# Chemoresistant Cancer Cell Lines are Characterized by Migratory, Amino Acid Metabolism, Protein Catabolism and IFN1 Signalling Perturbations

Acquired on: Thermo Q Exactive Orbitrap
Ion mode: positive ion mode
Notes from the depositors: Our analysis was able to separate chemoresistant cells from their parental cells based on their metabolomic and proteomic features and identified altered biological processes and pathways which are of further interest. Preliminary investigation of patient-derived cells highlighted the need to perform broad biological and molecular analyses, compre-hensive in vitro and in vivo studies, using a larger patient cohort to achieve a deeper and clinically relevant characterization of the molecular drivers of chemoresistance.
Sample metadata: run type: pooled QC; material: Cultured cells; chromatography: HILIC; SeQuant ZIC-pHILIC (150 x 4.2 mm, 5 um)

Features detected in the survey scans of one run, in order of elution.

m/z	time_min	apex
172.1333	27.37	8.5e5
227.2649	27.37	8.4e5
393.3111	27.39	2.6e6
277.1991	27.39	2.0e6
365.2067	27.39	1.0e6
499.4049	27.40	1.8e6
215.1754	27.40	1.8e6
294.2063	27.40	1.2e6
212.1056	27.40	8.3e5
400.2441	27.42	4.2e6
249.2059	27.42	1.2e6
260.1855	27.42	9.9e5
209.1647	27.43	3.0e6
470.4391	27.43	1.4e6
343.3057	27.43	1.1e6
331.2017	27.43	1.0e6
266.2324	27.43	9.8e5
212.0847	27.43	9.1e5
352.2378	27.43	8.4e5
249.1573	27.43	8.1e5
476.3285	27.45	2.3e6
227.1989	27.45	1.9e6
222.1853	27.45	1.8e6
453.2376	27.45	1.6e6
222.1489	27.45	1.2e6
227.1377	27.45	1.1e6
383.2173	27.46	4.2e6
461.8569	27.46	2.7e6
331.2537	27.46	1.9e6
169.8763	27.46	8.2e5
725.5716	27.48	2.6e6
100.1124	27.48	1.8e6
699.5453	27.48	1.5e6
401.2471	27.48	1.3e6
200.2008	27.49	8.3e5
100.1090	27.49	8.3e5
361.2441	27.51	9.1e5
473.3782	27.52	1.5e6
702.4958	27.54	5.3e6
453.4488	27.54	2.8e6
453.2213	27.54	2.0e6
227.2126	27.54	1.6e6
462.8515	27.54	1.5e6
340.3274	27.54	9.5e5
384.2208	27.54	8.9e5
113.3346	27.55	2.4e6
724.5687	27.58	3.7e6
462.3503	27.58	3.1e6
566.4263	27.58	1.1e6
416.2670	27.58	9.5e5
453.4296	27.61	1.9e6
453.2379	27.61	1.8e6
227.2058	27.61	1.0e6
340.3150	27.61	9.8e5
227.6769	27.63	1.9e6
679.6306	27.63	1.8e6
227.1380	27.63	1.3e6
122.0965	27.63	1.2e6
454.8479	27.63	1.0e6
277.2292	27.63	9.6e5
212.1055	27.64	8.1e5
351.2501	27.66	4.4e6
464.3347	27.66	1.1e6
453.4656	27.69	1.6e6
340.3389	27.69	1.1e6
340.1912	27.70	1.2e6
227.2196	27.70	9.1e5
195.1229	27.70	8.6e5
113.0710	27.72	1.5e6
341.7638	27.73	5.3e6
342.2652	27.73	8.2e5
276.7278	27.78	2.6e6
340.2249	27.78	1.6e6
260.2220	27.80	9.2e5
373.2331	27.90	2.7e6
144.9726	27.95	1.5e6
171.1129	27.98	1.8e6
118.0863	28.06	2.2e6
145.0070	28.12	3.0e6
146.9599	28.12	2.6e6
147.0058	28.12	1.3e6
416.7790	28.13	8.9e5
145.0010	28.15	4.3e6
144.9664	28.15	2.7e6
146.9865	28.15	1.9e6
146.9641	28.15	1.1e6
144.9552	28.16	1.1e6
145.0053	28.24	3.4e6
217.0333	28.27	1.4e6
112.0870	28.28	2.6e6
233.9240	28.30	8.7e5
144.9625	28.33	5.4e6
147.0033	28.33	2.7e6
500.7128	28.34	8.7e5
215.0353	28.41	3.2e6
156.0766	28.44	9.3e5
305.9660	28.44	8.4e5
303.9676	28.45	1.1e6
132.1018	28.45	8.9e5
498.4013	28.51	1.2e6
414.7808	28.51	1.2e6
105.9488	28.51	9.2e5
120.9822	28.53	8.2e5
147.0032	28.54	2.5e6
324.8654	28.54	9.2e5
153.8593	28.54	8.9e5
151.8614	28.54	8.5e5
146.9640	28.56	2.6e6
146.9999	28.56	2.6e6
228.9107	28.56	9.8e5
144.9552	28.60	2.2e6
146.9320	28.63	2.1e6
291.0952	28.63	1.5e6
145.8692	28.66	1.7e6
144.1036	28.66	1.6e6
697.5388	28.66	1.2e6
146.9594	28.70	3.7e6
147.0059	28.70	1.1e6
515.2654	28.71	1.4e6
504.7093	28.74	8.4e5
221.0344	28.74	8.0e5
146.9960	28.76	3.5e6
210.8987	28.76	2.1e6
224.9143	28.77	3.8e6
226.9126	28.77	3.5e6
289.0969	28.77	2.9e6
270.9023	28.77	1.6e6
421.0547	28.77	1.6e6
133.9596	28.77	1.3e6
502.7113	28.77	1.1e6
187.9990	28.77	9.0e5
147.0285	28.79	1.9e6
145.0127	28.79	1.5e6
148.9873	28.79	9.1e5
145.0080	28.80	2.0e6
104.9589	28.82	2.2e6
419.0563	28.83	2.4e6
322.8671	28.83	1.1e6
121.9620	28.83	8.1e5
106.9569	28.86	1.0e6
144.9559	28.88	2.8e6
476.3292	28.88	1.9e6
351.2505	28.88	1.0e6
147.0254	28.89	1.9e6
324.8655	28.89	1.2e6
153.8592	28.89	1.2e6
147.0028	28.91	3.7e6
147.0283	28.92	2.2e6
146.9608	28.92	2.1e6
268.9042	28.92	1.2e6
144.1025	28.95	1.5e6
246.8762	28.99	3.2e6
145.0305	29.00	4.6e6
144.9375	29.00	4.6e6
146.9334	29.00	2.0e6
315.8452	29.00	1.9e6
228.9107	29.00	9.7e5
129.9580	29.02	1.2e6
331.8132	29.05	2.6e6
132.1019	29.05	1.1e6
146.9994	29.06	4.7e6
144.9341	29.06	3.8e6
212.8971	29.06	2.0e6
146.9316	29.06	2.0e6
270.9021	29.06	1.2e6
105.9574	29.06	1.0e6
130.9661	29.06	8.7e5
146.9641	29.08	3.5e6
335.8090	29.08	2.5e6
131.9615	29.08	2.5e6
697.5409	29.09	1.0e6
420.7464	29.11	8.3e5
151.8615	29.12	1.5e6
233.9387	29.14	1.5e6
146.9579	29.15	3.4e6
145.0061	29.17	4.5e6
151.0323	29.17	1.2e6
333.8109	29.18	3.9e6
145.0108	29.20	1.2e6
145.0272	29.23	4.5e6
145.8681	29.24	1.4e6
313.8469	29.27	1.5e6
426.7396	29.27	9.2e5
153.8593	29.30	1.0e6
145.0111	29.33	1.0e6
146.9642	29.37	2.0e6
351.2503	29.37	1.1e6
144.1057	29.38	8.7e5
424.7418	29.41	1.9e6
145.0158	29.41	8.8e5
145.0309	29.44	2.5e6
144.1035	29.46	1.2e6
132.1018	29.47	1.2e6
498.4011	29.50	9.9e5
147.0031	29.52	2.8e6
146.9609	29.52	2.7e6
144.9566	29.53	1.7e6
146.9993	29.61	3.1e6
351.2501	29.61	1.1e6
513.6750	29.71	1.0e6
